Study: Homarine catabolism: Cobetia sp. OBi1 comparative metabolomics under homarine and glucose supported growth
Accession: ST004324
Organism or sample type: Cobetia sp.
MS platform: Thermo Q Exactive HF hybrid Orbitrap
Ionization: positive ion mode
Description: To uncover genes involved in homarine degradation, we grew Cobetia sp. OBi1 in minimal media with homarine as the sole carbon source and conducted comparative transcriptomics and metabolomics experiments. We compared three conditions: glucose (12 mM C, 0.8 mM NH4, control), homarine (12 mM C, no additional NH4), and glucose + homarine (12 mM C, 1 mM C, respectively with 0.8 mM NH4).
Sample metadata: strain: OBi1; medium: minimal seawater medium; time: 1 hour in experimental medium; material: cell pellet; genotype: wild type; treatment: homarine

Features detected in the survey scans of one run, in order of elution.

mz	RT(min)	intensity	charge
160.023	0.06	2.4e4	-
236.073	0.08	5.4e4	-
91.042	0.08	4.6e4	-
139.050	0.08	4.1e4	-
123.092	0.10	7.0e4	-
71.050	0.10	6.6e4	-
68.050	0.10	5.8e4	-
83.086	0.10	5.1e4	-
166.065	0.10	4.8e4	-
81.070	0.10	4.0e4	-
62.982	0.11	5.8e4	-
136.022	0.11	4.7e4	-
227.122	0.11	4.5e4	-
82.066	0.11	4.1e4	-
150.128	0.11	3.1e4	-
128.107	0.11	2.7e4	-
154.086	0.11	2.7e4	-
170.129	0.11	2.6e4	-
176.139	0.11	2.6e4	-
152.071	0.11	2.3e4	-
189.091	0.13	5.7e4	-
168.069	0.13	5.0e4	-
124.076	0.13	4.2e4	-
128.071	0.13	4.0e4	-
158.093	0.13	2.4e4	-
151.087	0.13	2.3e4	-
142.086	0.13	2.2e4	-
95.086	0.13	2.2e4	-
144.102	0.13	1.6e4	-
257.153	0.15	5.2e4	-
268.154	0.15	3.0e4	-
382.130	0.15	2.9e4	-
270.148	0.15	2.8e4	-
312.230	0.15	2.6e4	-
189.135	0.15	2.0e4	-
188.024	0.15	1.7e4	-
136.112	0.15	1.2e4	-
520.355	0.16	6.8e4	1
363.088	0.16	4.9e4	-
358.201	0.16	3.3e4	-
286.213	0.16	2.3e4	-
709.515	0.16	1.7e4	-
172.110	0.16	1.3e4	-
310.061	0.16	9.4e3	-
148.097	0.16	8.2e3	-
208.191	0.18	1.0e4	-
432.034	0.20	1.1e4	-
421.141	0.20	1.1e4	-
153.091	0.20	1.0e4	-
306.191	0.20	1.0e4	-
291.272	0.20	9.8e3	-
324.217	0.20	9.7e3	-
350.217	0.20	7.3e3	-
492.406	0.20	7.1e3	-
357.967	0.21	3.1e4	-
286.117	0.21	1.9e4	-
384.403	0.21	1.8e4	-
358.233	0.21	1.8e4	-
430.036	0.21	1.6e4	-
123.081	0.21	1.3e4	-
427.140	0.21	1.2e4	-
405.023	0.21	1.0e4	-
193.002	0.21	9.5e3	-
408.368	0.21	7.9e3	-
64.089	0.21	7.4e3	-
708.512	0.23	3.7e4	-
130.065	0.23	2.3e4	-
136.076	0.23	2.3e4	-
428.276	0.23	2.1e4	-
318.300	0.23	1.1e4	-
207.018	0.23	8.9e3	-
306.182	0.23	8.6e3	-
384.358	0.23	8.4e3	-
316.285	0.23	8.0e3	-
188.128	0.23	7.0e3	-
90.111	0.25	1.7e4	-
388.212	0.25	1.4e4	-
149.117	0.25	9.5e3	-
468.390	0.25	8.6e3	-
139.075	0.25	7.5e3	-
176.024	0.25	6.9e3	-
108.081	0.26	4.5e4	-
78.956	0.26	1.4e4	-
240.171	0.26	7.6e3	-
403.025	0.30	1.5e4	-
119.084	0.30	7.7e3	-
99.045	0.30	7.4e3	-
113.046	0.30	7.1e3	-
237.946	0.31	1.1e4	-
420.259	0.33	6.9e3	-
384.146	0.35	1.5e4	-
178.986	0.35	8.4e3	-
165.114	0.35	7.1e3	-
337.047	0.35	6.9e3	-
107.046	0.37	2.7e4	-
80.027	0.37	1.6e4	-
256.059	0.38	1.0e4	-
72.045	0.38	8.6e3	-
129.139	0.38	7.5e3	-
316.212	0.38	7.4e3	-
227.110	0.40	7.1e3	-
339.088	0.43	1.8e4	-
186.185	0.43	8.4e3	-
150.027	0.43	7.8e3	-
189.020	0.43	7.6e3	-
310.061	0.43	7.0e3	-
246.170	0.43	7.0e3	-
243.207	0.47	1.2e4	-
130.123	0.47	8.2e3	-
140.986	0.48	8.6e3	-
354.939	0.48	8.1e3	-
170.129	0.48	7.6e3	-
142.142	0.48	7.3e3	-
318.028	0.50	1.9e4	-
212.033	0.50	8.6e3	-
359.054	0.50	8.1e3	-
226.053	0.50	7.4e3	-
244.191	0.50	7.2e3	-
123.081	0.52	1.3e4	-
438.379	0.52	1.2e4	-
432.034	0.52	9.5e3	-
135.048	0.52	8.3e3	-
148.097	0.52	8.1e3	-
427.140	0.52	7.9e3	-
290.196	0.54	7.8e3	-
239.944	0.55	1.0e4	-
174.185	0.55	8.4e3	-
212.074	0.57	1.9e4	-
386.976	0.57	1.5e4	-
291.272	0.57	1.1e4	-
221.897	0.57	7.1e3	-
279.019	0.59	1.2e4	-
112.059	0.59	8.5e3	-
120.056	0.59	8.4e3	-
394.353	0.59	8.3e3	-
399.972	0.59	7.8e3	-
337.047	0.59	7.3e3	-
193.095	0.60	1.2e4	-
226.180	0.60	8.8e3	-
216.067	0.60	7.8e3	-
330.264	0.60	7.4e3	-
135.076	0.62	7.6e4	-
383.114	0.62	3.1e4	-
262.238	0.62	1.2e4	-
198.149	0.62	1.0e4	-
227.103	0.62	8.5e3	-
323.269	0.62	8.5e3	-
218.154	0.62	7.4e3	-
376.233	0.62	7.3e3	-
304.176	0.62	7.3e3	-
104.027	0.62	7.2e3	-
139.095	0.62	7.2e3	-
245.096	0.64	7.2e3	-
241.059	0.67	1.9e4	-
123.081	0.69	1.4e4	-
123.080	0.76	1.3e4	-
352.233	0.76	7.3e3	-
152.948	0.76	7.2e3	-
310.926	0.77	8.8e3	-
82.053	0.81	2.1e4	-
189.020	0.81	9.1e3	-
384.358	0.81	8.2e3	-
493.327	0.86	1.1e4	-
182.118	0.88	7.0e3	-
199.049	0.89	1.2e4	-
337.047	0.89	9.3e3	-
234.918	0.89	8.8e3	-
405.024	0.89	7.1e3	-
108.058	0.91	1.6e4	-
294.952	0.91	1.6e4	-
141.113	0.91	1.2e4	-
368.097	0.91	1.0e4	-
228.232	0.91	8.0e3	-
208.181	0.91	7.6e3	-
139.018	0.91	7.3e3	-
320.207	0.91	7.2e3	-
335.978	0.93	2.4e4	-
171.138	0.93	1.1e4	-
198.124	0.93	8.8e3	-
354.940	0.93	8.3e3	-
400.888	0.95	1.6e4	-
552.871	0.95	9.7e3	-
526.431	0.95	7.8e3	-
432.034	0.95	7.3e3	-
234.185	0.95	7.3e3	-
123.080	0.96	1.4e4	-
188.024	0.96	9.1e3	-
178.123	0.98	3.0e4	-
681.483	0.98	1.1e4	-
423.183	0.98	1.0e4	-
332.186	0.98	9.2e3	-
144.102	0.98	9.0e3	-
218.154	0.98	7.8e3	-
243.055	1.00	8.2e3	-
227.089	1.00	7.1e3	-
166.059	1.01	8.5e3	-
113.046	1.01	8.0e3	-
256.059	1.01	7.0e3	-
114.128	1.03	7.1e3	-
127.123	1.03	6.9e3	-
